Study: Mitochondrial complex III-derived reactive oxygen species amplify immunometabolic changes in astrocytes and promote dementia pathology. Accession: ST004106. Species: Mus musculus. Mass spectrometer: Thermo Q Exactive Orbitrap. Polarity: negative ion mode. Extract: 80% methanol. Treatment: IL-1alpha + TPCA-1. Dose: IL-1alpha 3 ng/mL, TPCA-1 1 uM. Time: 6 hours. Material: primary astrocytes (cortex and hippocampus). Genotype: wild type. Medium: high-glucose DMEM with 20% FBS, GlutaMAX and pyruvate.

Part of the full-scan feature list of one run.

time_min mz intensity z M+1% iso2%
6.57 162.023 9.3e4 - - -
6.57 220.065 5.5e4 - - -
6.57 178.027 4.3e4 - - -
6.57 227.997 3.8e4 - - -
6.59 552.092 5.0e4 - - -
6.59 530.097 4.6e4 - - -
6.59 211.061 3.2e4 - - -
6.59 120.020 2.7e4 - - -
6.61 122.025 4.0e5 - - -
6.61 114.056 1.7e5 - - -
6.61 158.046 1.4e5 - - -
6.61 269.013 2.6e4 - - -
6.63 204.000 1.3e5 - - -
6.63 112.052 7.9e4 - - -
6.63 231.978 6.3e4 - - -
6.63 236.971 6.3e4 - - -
6.63 145.098 5.8e4 - - -
6.63 201.016 4.6e4 - - -
6.63 132.057 4.3e4 - - -
6.63 201.035 4.1e4 - - -
6.63 164.059 3.9e4 - - -
6.63 391.060 3.9e4 - - -
6.63 298.069 3.6e4 - - -
6.63 121.041 3.4e4 - - -
6.63 149.035 3.0e4 - - -
6.63 148.052 2.9e4 - - -
6.63 136.991 2.5e4 - - -
6.65 234.976 1.8e5 - - -
6.65 156.912 1.6e5 - - -
6.65 158.910 8.7e4 - - -
6.65 309.057 7.5e4 - - -
6.65 188.092 5.3e4 - - -
6.65 232.975 5.3e4 - - -
6.65 340.033 5.1e4 - - -
6.65 173.104 5.1e4 - - -
6.65 364.042 4.8e4 - - -
6.65 353.049 4.8e4 - - -
6.65 134.036 4.5e4 - - -
6.65 136.051 4.3e4 - - -
6.65 145.062 4.0e4 - - -
6.65 150.067 2.6e4 - - -
6.65 446.044 2.5e4 - - -
6.67 282.038 8.4e4 - - -
6.67 575.146 5.9e4 1 42 -
6.67 180.053 2.5e4 - - -
6.69 249.049 2.6e5 - - -
6.69 493.144 1.1e5 1 41 -
6.69 262.048 6.5e4 - - -
6.69 107.050 4.9e4 - - -
6.69 553.152 4.9e4 1 39 -
6.69 260.059 4.2e4 - - -
6.69 142.025 3.3e4 - - -
6.69 657.149 2.9e4 - - -
6.69 486.063 2.6e4 - - -
6.71 164.065 2.7e5 - - -
6.71 411.141 2.2e5 1 34 -
6.71 204.064 2.0e5 - - -
6.71 222.030 1.8e5 - - -
6.71 165.069 1.8e5 - - -
6.71 186.041 9.7e4 - - -
6.71 328.078 8.9e4 - - -
6.71 448.094 7.6e4 - - -
6.71 635.155 5.3e4 1 45 -
6.71 164.085 4.2e4 - - -
6.71 404.060 3.5e4 - - -
6.71 221.024 2.7e4 - - -
6.73 351.132 1.9e5 1 20 -
6.73 164.077 1.7e5 1 16 80
6.73 164.081 1.1e5 - - -
6.73 224.027 6.2e4 - - -
6.73 164.015 6.1e4 - - -
6.73 531.099 2.9e4 - - -
6.73 135.066 2.8e4 - - -
6.75 470.089 1.5e5 1 36 19
6.75 286.067 5.6e4 - - -
6.75 72.009 3.9e4 - - -
6.75 449.096 3.9e4 - - -
6.77 267.090 8.9e4 - - -
6.77 217.108 4.8e4 - - -
6.77 274.070 2.9e4 - - -
6.77 416.080 2.8e4 - - -
6.77 187.061 2.7e4 - - -
6.80 222.077 8.8e4 - - -
6.80 201.015 3.6e4 - - -
6.82 311.023 7.4e4 - - -
6.82 334.078 5.7e4 - - -
6.82 118.023 3.0e4 - - -
6.84 168.999 4.6e4 - - -
6.84 121.041 3.8e4 - - -
6.84 145.025 2.7e4 - - -
6.86 229.020 2.5e5 1 13 15
6.86 317.148 6.8e4 - - -
6.86 377.156 5.7e4 - - -
6.86 190.994 2.8e4 - - -
6.86 251.015 2.4e4 - - -
6.88 101.024 3.9e5 - - -
6.88 169.011 2.0e5 - - -
6.88 170.833 4.6e4 - - -
6.88 168.836 3.1e4 - - -
6.88 145.014 2.9e4 - - -
6.90 130.081 1.8e5 - - -
6.90 201.034 3.7e4 - - -
6.92 130.079 1.0e5 - - -
6.94 160.061 1.6e5 - - -
6.94 189.034 1.1e5 - - -
6.94 137.987 1.0e5 - - -
6.94 226.075 7.0e4 - - -
6.94 190.043 5.2e4 - - -
6.94 228.064 4.8e4 - - -
6.94 485.183 4.5e4 - - -
6.94 330.057 4.2e4 - - -
6.94 132.868 4.2e4 - - -
6.94 262.129 2.8e4 - - -
6.94 557.217 2.6e4 - - -
6.96 131.084 2.6e5 - - -
6.96 188.046 2.0e5 - - -
6.96 343.172 1.4e5 1 28 -
6.96 170.079 1.4e5 - - -
6.96 194.906 6.7e4 - - -
6.96 294.093 5.9e4 - - -
6.96 208.934 5.7e4 - - -
6.96 240.085 3.5e4 - - -
6.96 507.177 3.0e4 - - -
6.96 258.083 2.7e4 - - -
6.96 238.127 2.6e4 - - -
6.98 283.163 1.9e5 1 16 -
6.98 110.976 1.8e5 - - -
6.98 158.118 9.3e4 - - -
6.98 171.077 8.1e4 - - -
6.98 425.175 5.3e4 - - -
6.98 356.099 4.8e4 - - -
6.98 344.132 3.4e4 - - -
6.98 153.067 2.7e4 - - -
6.98 170.997 2.7e4 - - -
6.98 287.053 2.6e4 - - -
6.98 452.078 2.5e4 - - -
6.98 310.054 2.5e4 - - -
7.00 180.033 5.0e4 - - -
7.00 151.007 4.2e4 - - -
7.00 274.024 3.9e4 - - -
7.00 143.046 3.8e4 - - -
7.00 250.052 3.3e4 - - -
7.00 214.069 3.2e4 - - -
7.00 210.931 3.1e4 - - -
7.00 195.033 3.0e4 - - -
7.00 134.008 3.0e4 - - -
7.04 131.093 8.7e4 - - -
7.04 201.053 4.6e4 - - -
7.04 214.015 4.4e4 - - -
7.04 172.830 3.4e4 - - -
7.04 142.996 2.6e4 - - -
7.04 229.144 2.6e4 - - -
7.06 165.076 3.4e5 1 8 -
7.06 225.098 4.3e4 - - -
7.06 173.045 2.8e4 - - -
7.08 133.050 1.4e5 - - -
7.10 300.093 1.1e5 1 20 17
7.10 101.035 3.0e4 - - -
7.10 321.080 2.9e4 - - -
7.12 300.106 3.0e5 1 11 -
7.12 176.093 2.5e5 1 8 -
7.12 117.056 2.0e5 - - -
7.12 437.213 1.5e5 1 18 -
7.12 146.082 7.7e4 - - -
7.12 207.077 5.5e4 - - -
7.12 190.051 4.9e4 - - -
7.12 464.099 3.3e4 - - -
7.12 87.006 2.7e4 - - -
7.12 155.035 2.7e4 - - -
7.12 141.012 2.6e4 - - -
7.12 427.037 2.4e4 - - -
7.14 322.077 1.2e5 - - -
7.14 382.096 1.1e5 1 23 -
7.14 382.109 6.1e4 - - -
7.14 236.092 4.7e4 - - -
7.14 276.062 4.6e4 - - -
7.14 201.035 4.3e4 - - -
7.14 303.081 4.0e4 - - -
7.14 360.115 3.9e4 - - -
7.14 219.100 3.6e4 - - -
7.14 244.099 3.2e4 - - -
7.14 168.041 2.5e4 - - -
7.16 349.076 5.5e4 - - -
7.16 316.080 4.2e4 - - -
7.16 204.970 2.5e4 - - -
7.18 130.051 2.1e5 - - -
7.20 237.992 3.8e4 - - -
7.20 303.050 2.8e4 - - -
7.22 130.127 8.6e4 - - -
7.22 416.107 3.2e4 - - -
7.24 130.070 4.0e4 - - -
7.26 202.108 1.6e5 - - -
7.26 138.030 5.7e4 - - -
7.26 498.111 2.9e4 - - -
7.26 130.102 2.9e4 - - -
7.26 181.062 2.7e4 - - -
7.26 238.127 2.5e4 - - -
7.28 201.015 5.0e4 - - -
7.28 218.054 4.0e4 - - -
7.28 175.061 2.7e4 - - -
7.31 354.102 3.7e5 1 22 -
7.31 283.163 1.6e5 1 19 -
7.31 436.104 1.5e5 1 38 17
7.31 518.107 7.1e4 - - -
7.31 226.075 6.1e4 - - -
7.31 485.183 4.8e4 1 47 -
7.31 294.093 4.4e4 - - -
7.31 141.011 3.5e4 - - -
7.31 180.041 3.5e4 - - -
7.31 156.998 2.8e4 - - -
7.31 174.077 2.8e4 - - -
7.31 275.074 2.7e4 - - -
7.31 278.063 2.6e4 - - -
7.31 188.056 2.5e4 - - -
7.33 343.172 1.3e5 1 25 18
7.33 414.110 1.2e5 - - -
7.33 248.054 7.3e4 - - -
7.33 415.112 6.4e4 - - -
7.33 138.987 6.3e4 - - -
7.33 227.092 5.9e4 - - -
7.33 567.186 5.3e4 - - -
7.33 82.954 4.2e4 - - -
7.33 649.189 3.1e4 - - -
7.33 167.931 2.4e4 - - -
7.35 130.083 3.6e5 - - -
7.35 496.113 8.6e4 1 45 -
7.35 425.175 4.4e4 - - -
7.35 370.075 3.6e4 - - -
7.35 108.045 3.5e4 - - -
7.35 310.054 3.1e4 - - -
7.35 197.057 2.6e4 - - -
7.37 118.041 3.6e4 - - -
7.39 412.060 2.7e4 - - -
7.41 148.007 8.6e4 - - -
7.41 201.015 5.4e4 - - -
7.43 131.093 7.2e4 - - -
7.43 258.984 7.1e4 - - -
7.43 340.987 4.4e4 - - -
7.43 236.971 2.6e4 - - -
7.45 578.116 5.0e4 1 53 34
7.45 163.051 2.6e4 - - -
7.47 190.072 1.9e5 - - -
7.47 169.062 9.0e4 - - -
7.47 225.024 4.7e4 - - -
7.47 201.035 4.7e4 - - -
7.47 285.033 3.0e4 - - -
7.47 387.026 2.5e4 - - -
7.49 365.031 3.3e5 - - -
7.49 112.040 1.5e5 - - -
7.49 237.992 3.8e4 - - -
7.51 141.023 3.3e4 - - -
7.51 345.016 2.4e4 - - -
7.53 463.008 2.9e4 - - -
7.53 591.013 2.4e4 1 59 -
7.56 236.992 2.2e5 - - -
7.56 366.033 7.1e4 - - -
7.56 201.016 5.3e4 - - -
7.56 201.035 5.1e4 - - -
7.56 301.026 3.3e4 - - -
7.56 263.053 2.6e4 - - -
7.56 531.004 2.5e4 - - -
7.58 508.044 2.6e4 - - -
7.60 326.124 2.9e5 1 16 -
7.60 408.127 2.7e4 - - -
7.62 143.054 2.5e4 - - -
7.64 428.099 3.9e4 - - -
7.64 238.989 3.8e4 - - -
7.64 269.013 2.4e4 - - -
7.64 408.114 2.4e4 - - -
7.66 216.087 1.5e5 - - -
7.66 509.100 4.8e4 1 46 -
7.66 307.067 4.6e4 - - -
7.66 147.066 4.3e4 - - -
7.66 301.059 4.1e4 - - -
7.66 487.105 3.9e4 1 47 -
7.66 202.119 3.2e4 - - -
7.66 569.108 2.9e4 - - -
7.66 192.070 2.8e4 - - -
7.66 429.093 2.5e4 - - -
7.68 285.085 4.0e5 1 13 -
7.68 345.094 2.8e5 1 26 15
7.68 242.078 9.2e4 - - -
7.68 138.031 5.0e4 - - -
7.68 148.036 4.2e4 - - -
7.68 429.154 3.7e4 - - -
7.68 323.040 3.5e4 - - -
7.68 258.056 3.2e4 - - -
7.68 288.060 3.2e4 - - -
7.68 489.162 2.9e4 - - -
7.70 292.140 2.2e5 1 16 -
7.70 427.097 1.3e5 - - -
7.70 283.078 8.0e4 - - -
7.70 367.088 8.0e4 - - -
7.70 256.059 7.4e4 - - -
7.70 223.082 6.8e4 - - -
7.70 261.041 5.6e4 - - -
7.70 148.039 5.0e4 - - -
7.70 116.050 4.9e4 - - -
7.70 225.064 4.7e4 - - -
7.70 207.999 4.6e4 - - -
7.70 204.080 4.0e4 - - -
7.70 536.064 3.7e4 - - -
7.70 189.007 3.0e4 - - -
7.70 163.061 2.8e4 - - -
7.70 232.026 2.6e4 - - -
7.72 319.076 1.5e5 - - -
7.72 206.002 1.4e5 - - -
7.72 222.098 1.1e5 - - -
7.72 454.061 9.3e4 - - -
7.72 188.036 8.5e4 - - -
7.72 432.066 8.5e4 1 37 29
7.72 434.123 8.5e4 1 30 -
7.72 258.074 7.5e4 - - -
7.72 285.093 6.6e4 - - -
7.72 150.023 6.5e4 - - -
7.72 514.069 6.0e4 1 41 37
7.72 178.018 5.6e4 - - -
7.72 208.934 4.7e4 - - -
7.72 516.126 4.5e4 - - -
7.72 199.072 3.7e4 - - -
7.72 374.115 3.6e4 - - -
7.72 461.088 2.9e4 - - -
7.72 149.041 2.8e4 - - -
7.75 372.058 2.6e5 1 22 16
7.75 233.021 1.7e5 - - -
7.75 292.052 1.1e5 - - -
7.75 100.040 8.5e4 - - -
7.75 149.043 5.3e4 - - -
7.75 215.032 4.8e4 - - -
7.75 379.085 4.8e4 - - -
7.75 312.050 4.1e4 - - -
7.77 266.011 3.3e4 - - -
7.77 235.953 2.8e4 - - -
7.79 350.109 3.6e4 - - -
7.79 596.072 3.6e4 - - -
7.79 455.063 3.1e4 - - -
7.79 180.033 2.8e4 - - -
7.81 306.058 2.8e4 - - -
7.85 199.038 5.4e4 - - -
7.85 135.945 2.4e4 - - -
7.87 320.066 3.4e4 - - -
7.87 158.061 3.0e4 - - -
7.89 156.912 1.8e5 - - -
7.89 448.036 3.1e4 - - -
7.89 125.000 2.6e4 - - -
7.91 158.910 7.9e4 - - -
7.91 263.023 4.3e4 - - -
7.91 211.020 2.7e4 - - -
7.91 195.041 2.5e4 - - -
7.93 232.036 1.9e5 - - -
7.93 288.986 1.5e5 - - -
7.93 94.972 1.0e5 - - -
7.93 315.036 6.2e4 - - -
7.93 283.068 4.9e4 - - -
7.96 313.039 3.4e5 - - -
7.96 172.015 6.9e4 - - -
7.96 387.026 2.6e4 - - -
7.98 233.033 2.1e5 1 16 -
7.98 129.017 1.8e5 - - -
7.98 373.047 1.0e5 1 31 -
7.98 146.983 7.6e4 - - -
7.98 395.041 7.2e4 - - -
7.98 192.998 6.2e4 - - -
7.98 206.991 5.7e4 - - -
7.98 211.008 4.2e4 - - -
7.98 217.012 3.8e4 - - -
7.98 592.013 3.5e4 - - -
7.98 142.025 2.9e4 - - -
7.98 234.010 2.7e4 - - -
8.00 89.028 2.9e5 - - -
8.00 343.049 1.6e5 1 20 -
8.00 291.057 1.5e5 1 21 17
8.00 71.014 6.8e4 - - -
8.00 426.041 6.5e4 - - -
8.00 395.029 5.6e4 - - -
8.00 403.058 5.2e4 - - -
8.00 508.044 4.8e4 - - -
8.00 613.006 4.6e4 - - -
8.00 485.048 3.8e4 - - -
8.00 484.977 3.8e4 - - -
8.00 208.983 3.3e4 - - -
8.02 115.021 2.8e5 - - -
8.02 221.012 1.5e5 - - -
8.02 270.975 7.6e4 - - -
8.02 340.987 5.5e4 - - -
8.02 133.031 4.7e4 - - -
8.02 253.030 4.6e4 - - -
8.02 925.706 4.4e4 - - -
8.02 174.002 3.9e4 - - -
8.02 529.036 3.6e4 - - -
8.02 208.988 3.0e4 - - -
8.02 567.050 2.8e4 - - -
8.04 179.056 1.8e5 - - -
8.04 125.001 8.5e4 - - -
8.04 114.024 6.9e4 - - -
8.04 381.005 5.4e4 - - -
8.04 287.989 4.3e4 - - -
8.04 233.040 3.7e4 - - -
8.06 146.082 2.1e5 - - -
8.06 447.034 1.1e5 - - -
